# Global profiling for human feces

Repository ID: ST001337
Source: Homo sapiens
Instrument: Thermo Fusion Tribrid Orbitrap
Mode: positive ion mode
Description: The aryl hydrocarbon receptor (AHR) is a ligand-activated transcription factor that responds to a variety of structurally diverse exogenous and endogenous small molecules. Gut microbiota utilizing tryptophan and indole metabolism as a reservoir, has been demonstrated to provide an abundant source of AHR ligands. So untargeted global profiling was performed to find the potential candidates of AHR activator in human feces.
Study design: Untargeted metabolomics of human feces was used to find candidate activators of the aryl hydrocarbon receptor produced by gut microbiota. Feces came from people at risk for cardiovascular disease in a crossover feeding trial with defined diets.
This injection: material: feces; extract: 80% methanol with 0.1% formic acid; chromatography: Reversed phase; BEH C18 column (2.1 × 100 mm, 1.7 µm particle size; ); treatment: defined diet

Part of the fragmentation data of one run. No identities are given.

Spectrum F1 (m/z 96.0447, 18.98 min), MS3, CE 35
63.231:9 78.034:15 96.045:100

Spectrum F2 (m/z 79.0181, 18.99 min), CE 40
61.856:49 63.998:100 79.022:65

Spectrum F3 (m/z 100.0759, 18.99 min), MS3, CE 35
51.460:20 54.423:20 56.050:29 100.076:100

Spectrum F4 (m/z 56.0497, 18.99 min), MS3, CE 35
50.643:80 50.966:98 51.166:78 51.559:72 53.043:84 53.440:84 53.850:79 54.441:82 54.478:100

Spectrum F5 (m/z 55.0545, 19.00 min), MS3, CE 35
52.353:100 52.616:88

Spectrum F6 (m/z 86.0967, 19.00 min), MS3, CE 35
50.265:99 51.769:100 57.947:88 58.499:76 59.035:75 61.153:89 61.586:80 61.623:96 63.545:73 63.995:76 70.974:78 81.905:100 84.338:80 86.097:96

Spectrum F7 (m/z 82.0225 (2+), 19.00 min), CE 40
56.965:100 58.505:42 59.007:1 61.008:3 67.510:19 70.013:7 76.515:1 79.018:3

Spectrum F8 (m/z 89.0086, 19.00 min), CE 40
54.938:35 56.965:15 65.993:40 71.940:100 72.081:26 74.998:38

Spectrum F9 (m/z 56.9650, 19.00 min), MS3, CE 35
50.260:1 51.985:1 54.189:1 54.504:1 56.965:100

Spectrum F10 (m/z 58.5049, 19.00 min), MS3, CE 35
51.736:11 51.797:13 52.484:12 53.872:14 54.303:13 55.672:15 55.679:10 56.965:100

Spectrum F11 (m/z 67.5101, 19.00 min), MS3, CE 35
56.045:35 56.965:100

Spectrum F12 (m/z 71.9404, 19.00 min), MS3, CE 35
56.121:72 68.269:66 71.941:100

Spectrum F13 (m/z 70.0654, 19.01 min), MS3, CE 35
52.587:8 55.099:6 55.177:8 56.063:7 56.446:7 57.138:7 58.568:8 58.876:7 60.189:8 64.934:7 66.482:7 70.065:100

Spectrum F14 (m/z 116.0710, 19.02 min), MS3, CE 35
51.841:84 55.757:88 56.566:80 73.561:82 75.553:78 78.372:81 80.722:77 84.135:81 84.498:100 86.053:81 87.420:80 91.675:79 98.614:81 110.380:91

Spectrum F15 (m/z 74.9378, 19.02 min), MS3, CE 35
57.935:100

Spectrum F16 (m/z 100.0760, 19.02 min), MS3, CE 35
56.050:58 91.141:27 100.076:100

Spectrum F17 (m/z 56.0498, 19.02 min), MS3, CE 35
51.272:92 51.490:100 51.909:92 52.014:100

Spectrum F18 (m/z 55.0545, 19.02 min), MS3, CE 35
51.354:100

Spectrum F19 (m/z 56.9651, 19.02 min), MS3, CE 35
55.723:9 55.777:9 56.134:8 56.965:100

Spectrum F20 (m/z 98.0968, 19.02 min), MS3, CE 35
50.591:91 50.848:88 51.083:87 52.229:88 52.296:87 54.438:86 55.556:99 56.789:92 58.820:87 62.321:96 63.297:96 64.591:96 77.305:85 96.039:100

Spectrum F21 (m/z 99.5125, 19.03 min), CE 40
56.965:100 90.914:28

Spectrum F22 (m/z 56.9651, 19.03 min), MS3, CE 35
51.153:98 51.790:100 52.787:88 52.793:93 53.595:98 56.965:84

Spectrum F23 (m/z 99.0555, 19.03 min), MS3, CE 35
51.742:86 53.390:82 53.825:81 55.555:77 66.650:84 72.675:87 73.971:91 74.920:100 75.837:78 76.942:86 77.603:82 87.609:83 88.433:92 94.996:85

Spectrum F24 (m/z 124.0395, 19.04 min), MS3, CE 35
61.850:12 78.034:26 80.050:48 108.251:12 124.039:100

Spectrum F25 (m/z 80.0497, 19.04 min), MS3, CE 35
53.039:20 60.967:5 71.596:6 80.050:100

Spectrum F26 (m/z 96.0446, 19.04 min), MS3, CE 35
56.067:9 62.182:9 63.683:9 68.050:15 78.034:27 84.996:9 85.363:9 96.045:100

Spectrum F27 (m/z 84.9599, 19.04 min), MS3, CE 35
56.965:100 65.385:35

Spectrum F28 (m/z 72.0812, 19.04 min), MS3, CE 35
63.351:100 72.080:94

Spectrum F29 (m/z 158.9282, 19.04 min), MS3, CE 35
73.723:59 148.174:84 152.368:63 158.929:100

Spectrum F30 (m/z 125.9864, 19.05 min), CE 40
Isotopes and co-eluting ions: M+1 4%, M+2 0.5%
56.965:77 84.960:100 102.971:4 125.986:4

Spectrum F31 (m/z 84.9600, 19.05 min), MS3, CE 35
56.965:100 78.803:1 80.699:1 84.960:17

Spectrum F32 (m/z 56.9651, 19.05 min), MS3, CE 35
50.253:1 51.905:2 52.058:2 52.164:1 54.708:1 56.965:100

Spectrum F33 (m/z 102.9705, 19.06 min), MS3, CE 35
56.965:89 70.020:53 71.674:57 76.913:69 84.532:60 84.960:100

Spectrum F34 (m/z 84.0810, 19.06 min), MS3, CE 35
55.055:6 56.050:51 67.055:6 72.751:4 82.065:4 84.081:100

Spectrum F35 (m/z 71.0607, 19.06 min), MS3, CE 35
50.314:22 51.161:23 51.814:25 56.037:28 56.665:22 56.946:22 56.958:25 57.738:23 62.766:21 63.001:24 63.575:22 67.747:22 68.164:22 71.061:100

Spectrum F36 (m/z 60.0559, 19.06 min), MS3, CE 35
56.037:100

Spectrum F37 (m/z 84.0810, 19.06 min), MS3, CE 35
56.741:90 56.780:97 57.495:90 59.046:94 59.724:91 62.327:98 62.737:95 68.643:100 73.950:99 76.148:90 77.306:99 80.037:98 81.150:91 84.081:93

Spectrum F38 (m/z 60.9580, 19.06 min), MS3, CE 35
60.957:100

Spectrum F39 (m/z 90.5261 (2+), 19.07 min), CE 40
56.965:100 57.935:11 60.045:22 72.081:6 74.975:6 76.515:9 85.521:42 88.023:7 94.526:5 97.029:20 108.537:3 115.964:7 116.972:6 133.975:3

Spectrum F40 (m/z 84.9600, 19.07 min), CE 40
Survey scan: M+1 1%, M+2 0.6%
56.965:100 64.989:4 70.105:3 81.106:4 84.960:28

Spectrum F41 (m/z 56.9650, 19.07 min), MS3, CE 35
56.356:6 56.965:100

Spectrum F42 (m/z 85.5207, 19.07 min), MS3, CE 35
50.278:86 51.179:80 53.817:94 57.051:90 59.478:85 59.578:100 65.889:86 66.332:91 66.354:93 69.402:84 71.290:87 76.293:83 77.365:84 79.046:86

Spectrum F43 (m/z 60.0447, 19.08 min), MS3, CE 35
51.761:100 56.951:98 57.498:98 57.838:95

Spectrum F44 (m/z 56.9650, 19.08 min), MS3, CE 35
50.858:23 50.879:27 51.465:31 55.307:33 56.965:100

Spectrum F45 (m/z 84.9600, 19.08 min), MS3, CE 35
51.553:69 52.712:70 52.750:71 54.414:74 65.973:74 66.236:79 66.414:90 67.521:71 72.701:68 74.313:100 75.692:81 77.727:76 77.784:73 81.849:70

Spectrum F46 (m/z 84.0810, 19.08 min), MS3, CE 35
55.054:8 56.050:52 82.065:6 84.081:100

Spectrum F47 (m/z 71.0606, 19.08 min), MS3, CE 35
56.037:47 71.061:100

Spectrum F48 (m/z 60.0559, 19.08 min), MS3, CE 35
56.261:97 57.819:100

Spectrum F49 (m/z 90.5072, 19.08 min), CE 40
56.965:100 57.935:13 60.045:17 72.081:5 74.937:1 74.976:5 88.023:4

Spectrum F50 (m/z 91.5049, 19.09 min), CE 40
51.282:9 56.965:100 59.930:59 67.510:10

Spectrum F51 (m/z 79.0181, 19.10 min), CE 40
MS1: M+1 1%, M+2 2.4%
53.324:83 53.831:79 63.998:100 71.606:86 75.574:94 79.022:84

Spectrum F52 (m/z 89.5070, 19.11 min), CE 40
54.938:15 55.935:26 65.993:12 71.940:68 72.081:18 72.937:100 74.998:25 77.999:12 87.004:10

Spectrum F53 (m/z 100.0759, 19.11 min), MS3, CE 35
56.050:41 100.076:100

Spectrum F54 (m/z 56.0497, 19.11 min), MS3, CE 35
50.349:90 51.981:85 52.424:92 52.946:78 53.437:100 54.231:86

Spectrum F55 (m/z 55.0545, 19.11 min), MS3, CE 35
50.135:79 51.362:89 52.145:100

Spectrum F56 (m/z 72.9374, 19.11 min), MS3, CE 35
58.457:48 72.937:100

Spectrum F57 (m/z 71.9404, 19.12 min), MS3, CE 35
55.935:100

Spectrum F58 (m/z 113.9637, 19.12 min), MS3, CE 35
72.663:95 72.937:100

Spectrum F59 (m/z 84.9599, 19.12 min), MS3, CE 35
56.965:100

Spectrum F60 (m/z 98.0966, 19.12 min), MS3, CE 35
70.065:50 98.097:100
